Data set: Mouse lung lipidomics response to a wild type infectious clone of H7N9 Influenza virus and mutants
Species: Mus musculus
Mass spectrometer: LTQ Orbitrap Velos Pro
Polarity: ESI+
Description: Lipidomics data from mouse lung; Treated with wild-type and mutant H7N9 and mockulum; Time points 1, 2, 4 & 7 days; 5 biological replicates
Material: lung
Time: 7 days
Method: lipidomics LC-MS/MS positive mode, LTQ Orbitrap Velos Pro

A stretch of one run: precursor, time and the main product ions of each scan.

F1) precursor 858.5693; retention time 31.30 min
120.9657 138
184.0721 999
207.9967 736
341.3044 41
487.2145 72
651.5298 118
673.5117 275
771.4840 468
858.5811 46

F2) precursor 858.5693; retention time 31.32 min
184.0659 54
207.9877 55
651.7003 119
673.5688 912
760.6996 56
771.5339 999
790.5599 60
802.6107 83
822.6677 80
840.5850 433

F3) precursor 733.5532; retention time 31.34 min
184.0065 999
185.0364 189
267.2003 43
313.2722 47
449.3052 216
715.5432 57
716.6482 33

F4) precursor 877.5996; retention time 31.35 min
163.1107 110
184.0728 57
219.1729 999
336.1897 658
346.1732 39
364.1850 254
396.2094 43
470.2254 81
498.2939 80
554.3525 85

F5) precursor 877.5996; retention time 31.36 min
219.1082 376
364.2155 308
396.2114 452
470.2230 678
526.3781 113
558.2468 360
576.2778 999
632.3395 516
688.4355 225
772.5940 147

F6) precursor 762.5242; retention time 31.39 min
183.9886 186
577.5382 999
621.5886 199
744.4736 80

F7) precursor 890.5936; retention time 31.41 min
363.2653 267
387.2729 350
510.2496 268
705.5837 782
718.5172 999
771.6277 241
803.5458 444
845.6570 201
872.6440 533
873.6854 237

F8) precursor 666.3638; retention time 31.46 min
223.0507 41
271.2042 72
279.1129 90
335.1750 103
433.1514 63
453.1203 86
509.1821 410
565.2447 122
621.3069 999

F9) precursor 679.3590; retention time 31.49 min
494.5169 156
503.5176 168
616.5540 156
618.7130 135
619.6942 164
621.4557 162
623.4626 140
660.9661 348
661.6113 999
662.6351 250

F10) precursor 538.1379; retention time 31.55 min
281.0817 104
282.0400 51
283.1199 111
475.4179 35
493.4862 96
505.2379 330
519.7229 35
521.0916 999
521.7358 53

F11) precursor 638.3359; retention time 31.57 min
184.0726 34
337.0226 51
393.0847 93
394.0879 86
470.1172 43
525.1777 121
526.1805 357
581.2386 151
582.2424 999

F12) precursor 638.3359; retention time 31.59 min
575.4930 43
581.3245 143
582.3087 999
583.1978 49
593.5588 44
620.4919 59
621.3665 192
